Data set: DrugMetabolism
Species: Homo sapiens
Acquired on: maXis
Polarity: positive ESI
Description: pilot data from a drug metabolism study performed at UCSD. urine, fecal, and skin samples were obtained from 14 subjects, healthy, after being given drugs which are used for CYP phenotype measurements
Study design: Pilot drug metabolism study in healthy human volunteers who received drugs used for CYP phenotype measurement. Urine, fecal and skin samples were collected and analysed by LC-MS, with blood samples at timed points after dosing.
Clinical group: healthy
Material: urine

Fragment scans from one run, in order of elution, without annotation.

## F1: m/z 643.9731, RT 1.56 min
main peaks, above 10% of base peak: 444.7605 513.8088 514.8498 350.9459 466.8526 256.9808 490.7411 546.7643 602.0099 538.7573 555.7125

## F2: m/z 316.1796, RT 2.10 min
main peaks, above 10% of base peak: 149.0568 232.9803 275.0070 214.9673
other peaks, below 10%: 256.9842 245.0026 213.0016 85.0234 283.9559 150.0596 274.9037 213.9287 253.1077 137.0566 249.9043 136.9287 250.9848

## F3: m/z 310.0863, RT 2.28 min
main peaks, above 10% of base peak: 181.0414 130.0462 310.0850 182.0444
other peaks, below 10%: 88.0328 112.0349 183.0392 280.9995

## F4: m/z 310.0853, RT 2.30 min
main peaks, above 10% of base peak: 181.0413 130.0469 310.0825
other peaks, below 10%: 182.0439 183.0357 84.0383 171.1050 181.0058

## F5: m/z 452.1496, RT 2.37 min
main peaks, above 10% of base peak: 452.1494 300.1652 285.1426 152.0874 331.1305 301.1670
other peaks, below 10%: 165.0963 286.1458 149.0801 332.1346 330.1192 299.1435 269.1518 182.0570 333.1348 282.1549 255.1335 270.1176 361.7972 153.0936 257.1475

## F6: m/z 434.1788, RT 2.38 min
main peaks, above 10% of base peak: 434.1814 199.1135 254.9309 258.1646 282.9886 200.1132
other peaks, below 10%: 307.7021 258.1399 407.0420 409.0876 262.0819 392.0235 314.8823 341.9804 301.9685 288.9119 372.1701 432.2276 236.0392 178.0476 199.0617 316.9255 187.1037 272.9091 216.8704 259.1504 344.9427

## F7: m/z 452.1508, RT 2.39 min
main peaks, above 10% of base peak: 452.1501 300.1664 285.1427 331.1309 152.0860
other peaks, below 10%: 301.1689 165.0968 286.1454 299.1611 269.1476 332.1345 136.0696 282.1611 302.1579 149.0826 298.1493 241.1135 257.1472 333.1321 312.0464 150.0768

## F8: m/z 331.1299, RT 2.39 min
main peaks, above 10% of base peak: 331.1312 149.0556
other peaks, below 10%: 151.0954 298.1585 284.1321 299.1628 184.0503 274.1674 325.0021 166.0841 198.0583 136.0714 165.0273 232.8468 183.0414 175.0243 225.0855 281.1069 182.0649 183.0774 299.1043 314.0610 287.1603 150.0876 219.1317 272.1504 297.1481 313.0846 258.1280 283.1350 327.0364 300.1186 316.1071 329.1446

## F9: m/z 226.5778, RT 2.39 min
main peaks, above 10% of base peak: 166.0672 182.0435 150.0896 181.0382 120.0749 76.0173 120.0093 152.9893 151.0840 151.0977
other peaks, below 10%: 104.9974 153.9964 168.1010 89.0420 152.0860 122.0239 121.0159 75.0061 123.0245 150.0558 154.0255 165.0914 167.0653 156.0497 136.0661 161.1122 190.0917 183.0428 165.0616 121.0825 148.0178 149.0780 203.0027

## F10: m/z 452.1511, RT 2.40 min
main peaks, above 10% of base peak: 452.1504 300.1656 285.1404 331.1294 152.0889
other peaks, below 10%: 301.1693 332.1351 282.1588 299.1673 292.8634 151.0795 269.0421 183.0530 370.0461 281.1339 284.0260 367.0099 205.0609 241.1160 329.9689 368.0306 449.1378 283.1595 330.8162 361.0107 430.9686 266.1248 271.1655 337.1254 346.3812 365.1342 213.0932 272.1644 210.1154 270.1514

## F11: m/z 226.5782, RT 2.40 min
main peaks, above 10% of base peak: 166.0664 182.0420 150.0876 167.0676 89.0393 168.0986 151.0759 164.0893 152.0854 150.0667
other peaks, below 10%: 149.0690 122.0224 182.0098 123.0330 181.9504 207.0710 165.0228 184.0559 157.0491 153.1403 161.1334 199.0909 121.0048 153.0905 180.0460 145.1005 152.1060 180.1063 193.0629 155.0322

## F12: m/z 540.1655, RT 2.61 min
main peaks, above 10% of base peak: 540.1653 300.1680 285.1414 286.1474 301.1721
other peaks, below 10%: 149.0808 331.1348 165.0972 152.0865 436.9279 271.1584 166.0168 270.9479 361.1020 313.0934 302.1532 299.1605 253.2001 414.4684 492.0446 151.0341 359.2560 385.9617 288.1497 429.0088 144.9909 365.0495 537.1516 182.9715 267.0605 363.8211 378.9809 406.9160 432.8962 179.0508 349.1168

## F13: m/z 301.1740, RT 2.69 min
main peaks, above 10% of base peak: 301.1736 299.1558
other peaks, below 10%: 206.0905 287.1603 271.1229 277.1045 282.1257 239.1056 142.9316 214.1145 235.9590 298.9241 203.9557 233.1029 238.1775 267.0973 294.1548 229.1172 285.1322

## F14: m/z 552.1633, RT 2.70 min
main peaks, above 10% of base peak: 552.1649 300.1654 285.1459 228.0332 152.0922 337.1044
other peaks, below 10%: 404.9018 411.0784 404.0778 488.5055 182.0633 458.9284 149.0692 531.2820 284.1422 201.0647 297.1426 377.2538 313.1749 362.8372 402.8277 130.8444 252.9675 287.1328 304.1868 333.9296 361.0200 373.1422 463.5182 371.1200 549.1609 215.0063 315.1238 332.1345 447.7321 465.0250

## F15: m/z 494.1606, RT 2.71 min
main peaks, above 10% of base peak: 494.1614 300.1643 285.1368 152.0868 149.0801
other peaks, below 10%: 136.0731 286.1454 257.1480 333.1223 331.1336 142.9434 150.0696 298.1828 83.0148 182.0670 299.8546 375.8708 432.8948 464.0980 281.1220 328.9312 394.2598 288.9086 291.0180 455.0433 336.1632 212.1107 266.1913 303.1631 332.1291 347.0819 400.9017 413.0978 414.8782 492.1795 120.0754

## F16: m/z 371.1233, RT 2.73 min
main peaks, above 10% of base peak: 190.0822 221.0319 371.1222 220.0408 222.0274 353.1038 204.0251 282.0577
other peaks, below 10%: 253.1985 299.1103 334.9034 193.1255 204.0450 321.9138 85.0243 205.0637 269.9417 288.9875 326.9051 352.6825 150.0929 344.8477 191.0874 250.9827 311.9341 319.0633 222.0853 239.0432 250.1488 122.0226 220.0034 334.2294 338.1454 164.9339 254.9250

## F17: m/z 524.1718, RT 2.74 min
main peaks, above 10% of base peak: 524.1713 300.1650 285.1426 152.0827
other peaks, below 10%: 284.1427 299.1303 303.1353 301.1707 299.1561 409.0813 288.1479 352.1460 366.1350 489.1563 461.1883 465.0562 487.0104 413.4875 432.9215 463.4853 149.0796 286.9639 302.1705 462.9969 278.8541 382.0360 402.1116 430.7733 463.1015 461.0142 489.8424 421.0594 183.0659 365.0152 287.1566 483.1155

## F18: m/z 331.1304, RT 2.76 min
main peaks, above 10% of base peak: 331.1312 149.0591
other peaks, below 10%: 316.0998 316.1238 258.1284 315.0946 119.0813 182.0600 272.1360 137.0572 259.1317 205.0435 123.1153 170.0581 285.1425 286.9444 329.1690 149.0986 309.0509 210.0969 298.1488 307.2191 147.1160 174.9852 295.1361 299.1522 255.1383 287.1642 215.1126 295.1157 298.1214 270.0817 286.1693 223.0451 244.1407 297.8342

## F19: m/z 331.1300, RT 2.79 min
main peaks, above 10% of base peak: 331.1308 149.0574
other peaks, below 10%: 272.1437 298.1477 311.1677 181.0483 316.1066 258.1312 284.1307 213.0276 282.1061 201.1414 150.0753 228.1295 309.0528 120.0667 251.1030 257.1468 235.1372 295.1395 264.1169 288.8838 300.1707 180.0434 215.1156 292.0288 309.1027 318.1246 296.1770 297.2094 273.1587 288.9342 297.1534 142.9393 252.0859 287.0990

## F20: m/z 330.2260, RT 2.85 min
main peaks, above 10% of base peak: 149.0556 255.1355 150.0910 272.1476 109.0909 297.1222 123.1109 225.9663 109.1080 127.1137 316.1237 221.0234 177.0251 259.0641 271.1584 248.9924 299.1596 227.0945 225.1125 253.1396 267.0060

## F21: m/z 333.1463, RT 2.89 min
main peaks, above 10% of base peak: 333.1461 182.0619 150.0900 331.1303 152.0869 300.1653
other peaks, below 10%: 168.0969 149.0568 120.0754 151.0950 153.0895 291.1173 299.1613 301.1694 166.0390 281.9281 167.0366 183.0616 331.2297 164.0818 219.1288 136.0730 184.0440 286.0861 165.0515 266.0743 137.0552 266.1282 292.9618 285.1637 316.0891 317.2328 181.0524 273.2149 299.1966 169.0968

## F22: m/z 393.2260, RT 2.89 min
main peaks, above 10% of base peak: 393.2241 337.1257 143.1002 375.1648
other peaks, below 10%: 217.0794 99.0714 183.1340 284.0182 333.0499 196.9403 181.0098 345.8444 371.9334 163.0145 360.1359 375.2155 332.1367 118.9887 281.0719 273.0045 316.9801

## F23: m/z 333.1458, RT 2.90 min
main peaks, above 10% of base peak: 333.1458 182.0621 150.0883
other peaks, below 10%: 331.1313 152.0878 300.1656 120.0782 149.0593 151.0939 168.1037 136.0752 183.0612 184.0601 299.1568 301.1759 103.0370 316.1106 166.0357 167.0382 315.0982 237.0004 259.1384 85.0940 219.9543 297.1417 168.0284 162.0203 153.0883 158.9619 122.0989 164.0862 302.0722

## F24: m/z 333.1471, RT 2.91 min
main peaks, above 10% of base peak: 333.1453 331.1302 182.0606 150.0870 152.0886
other peaks, below 10%: 149.0569 151.0957 183.0652 331.2211 168.1026 300.1613 120.0895 153.0925 251.0229 120.0797 166.0316 315.0779 240.9729 283.1231 294.9465 297.9934 255.0808 271.1976 210.0319 280.0670 292.9537 297.1417 298.1647 313.2128 282.1143 191.1058 231.2198 150.9690 214.1169 331.0337 239.1635

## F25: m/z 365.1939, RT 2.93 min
main peaks, above 10% of base peak: 365.1967 182.0609 317.1878 275.1279 244.0621 363.2098 242.9893 171.0813 85.0810 221.0872 222.9485 123.0906 184.0725 220.0802 280.9519 286.9186 219.0829 254.9666 262.9164 341.9048 189.1480 317.1537 205.1172 252.0069 305.9261 323.0314 125.0950 161.1310 313.8955 83.8695 206.1494 244.8959 283.1021 282.8878

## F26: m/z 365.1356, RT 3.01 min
main peaks, above 10% of base peak: 365.1375 299.1594 150.0740
other peaks, below 10%: 345.0522 214.0546 296.9678 306.9449 151.0709 241.1719 291.1646 168.0999 177.1170 291.9828 317.2081 242.1799 282.9195 262.9565 145.0241 166.0807

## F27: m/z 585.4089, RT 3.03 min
main peaks, above 10% of base peak: 275.2219 343.1660 276.2270 383.0951 206.1467 450.0104
other peaks, below 10%: 281.1255 351.1898 309.2228 424.0810 344.1713 514.0428 274.2052 276.1737 469.1732 188.0563 213.1283 275.0229 406.1812 582.2839 451.1225 456.3777 478.9350 407.0760 453.0467 275.1241 387.8683 392.8282 524.9020 558.0669 211.0699 400.9670 200.8965 356.2379 432.0370 523.7697

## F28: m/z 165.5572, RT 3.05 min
main peaks, above 10% of base peak: 125.0535 126.0575 148.0711 149.1380 116.0411 84.9553 158.0563

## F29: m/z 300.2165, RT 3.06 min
main peaks, above 10% of base peak: 241.1415 85.0218 139.1104 144.1022 135.1243 97.0603 81.0593 246.9303 111.1140 103.0388 283.0061 296.0652 200.7768 241.1168 229.0317 298.7036

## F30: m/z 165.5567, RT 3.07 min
main peaks, above 10% of base peak: 84.9541 147.0495 148.0894 148.0605 125.9827 124.0835 155.0454 119.0847 137.0569 148.9339 142.0561 143.9995 128.0459 161.9995

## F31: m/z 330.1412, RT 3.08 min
main peaks, above 10% of base peak: 295.1408 253.1064 248.0573 289.0797 303.0981 291.0780 254.1097 313.0825 149.0603 294.1296
other peaks, below 10%: 213.0859 275.1389 250.0589 259.0930 226.1000 296.1407 212.0836 294.0756 203.0907 249.0685

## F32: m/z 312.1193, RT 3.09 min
main peaks, above 10% of base peak: 312.1179 310.2043 85.0236 149.0604 149.0920
other peaks, below 10%: 278.1546 167.1026 230.0633 189.0195 277.1565 271.0960 113.1307 272.9383 219.0616 232.0831 252.1279 289.0133 268.0710 137.0918 144.1000 148.0766 236.9431 255.0278 152.9388 179.0630 229.0692 230.0292 93.0656 142.9478 194.0927 259.1211 267.0677 269.1076 131.0396 252.8916 295.2424

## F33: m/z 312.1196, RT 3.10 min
main peaks, above 10% of base peak: 310.2044 312.1204 85.0243 251.1293 149.0571
other peaks, below 10%: 271.0864 131.0823 86.0306 238.8596 149.0981 171.1166 252.1275 176.9694 250.0475 310.1190 105.0304 159.0116 219.1033 295.1027 109.0982 164.9254 233.1534 223.1393 82.9397 253.1969 273.2496 233.0411 252.9688 255.2298 270.1007 277.1771 144.1073 253.8759 273.0844

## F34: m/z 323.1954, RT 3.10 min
main peaks, above 10% of base peak: 323.1991 227.1465 213.1241
other peaks, below 10%: 159.0797 165.0065 158.0808 253.0431 285.2809 135.1137 307.0504 306.8948 228.1363 75.0946 321.1292 206.0390 270.0085 287.2050 244.8509 118.9929

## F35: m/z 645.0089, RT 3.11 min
main peaks, above 10% of base peak: 155.0894 436.9178 352.9701 372.9490 458.9242 544.9811 578.1132 482.0252 643.4966 573.7327 195.1178 240.9613 362.9328 514.7810 524.9517 640.6569 389.1507 414.3170 440.9799 492.9180 497.5846 558.4969 578.6799 585.0752 643.2763 438.8501 550.9007 467.9706

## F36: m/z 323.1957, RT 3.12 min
main peaks, above 10% of base peak: 323.1950 213.1288 246.0297
other peaks, below 10%: 241.1591 197.1036 199.1100 215.1423 280.0225 195.1387 288.2263 321.2552 210.8132 227.1289 214.9174 148.0080 278.9471 282.9245 173.0838 281.1216 233.9328 259.9481 280.9314 305.0940 257.2946

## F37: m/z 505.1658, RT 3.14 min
main peaks, above 10% of base peak: 505.1655 300.1654 285.1438 152.0841 301.1696 286.1456 503.2237
other peaks, below 10%: 365.1061 287.0424 368.9720 311.9437 333.1477 411.1629 284.1381 357.3864 402.0406 465.8307 237.2877 240.1042 183.0631 259.0464 364.1130 406.0713 168.0775 169.1136 235.0239 249.0430 471.1491 167.0925 253.1155 503.0346 151.0941 447.0801 121.0984 402.7363 165.0993

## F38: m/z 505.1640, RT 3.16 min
main peaks, above 10% of base peak: 300.1679 505.1651 285.1426 152.0887 503.2256 286.1439 301.1730 282.1524 451.9397
other peaks, below 10%: 365.1239 273.1815 449.0718 261.8814 348.8553 232.9632 287.1454 382.9382 199.0272 433.9680 281.1512 364.8351 502.1720 166.0852 165.0931 255.1270 155.1031 97.9850 183.0806 260.8578 270.1162 299.1570 406.9667 440.1252 125.0808 312.2278 351.0010

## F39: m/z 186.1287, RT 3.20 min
main peaks, above 10% of base peak: 163.1135 186.1258 181.1248 145.1039 127.0901 128.9487 164.1172 75.0183 144.9905
other peaks, below 10%: 109.1007 121.0658 182.1205 85.0945

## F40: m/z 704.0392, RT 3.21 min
main peaks, above 10% of base peak: 644.0065 645.0153 645.9991
other peaks, below 10%: 338.0935 281.0821 627.8100 644.9534 611.0370 493.1051 581.3054 464.8807 514.1155 530.7982 584.8997 624.2539 624.9876 585.9104 484.5555 642.9162 655.0375 642.9504 661.0530 685.0740 467.8487 543.0370 602.8528 607.0069 392.1676 477.0016 572.7319 611.5567 643.7405 645.8827 576.8620 688.6068
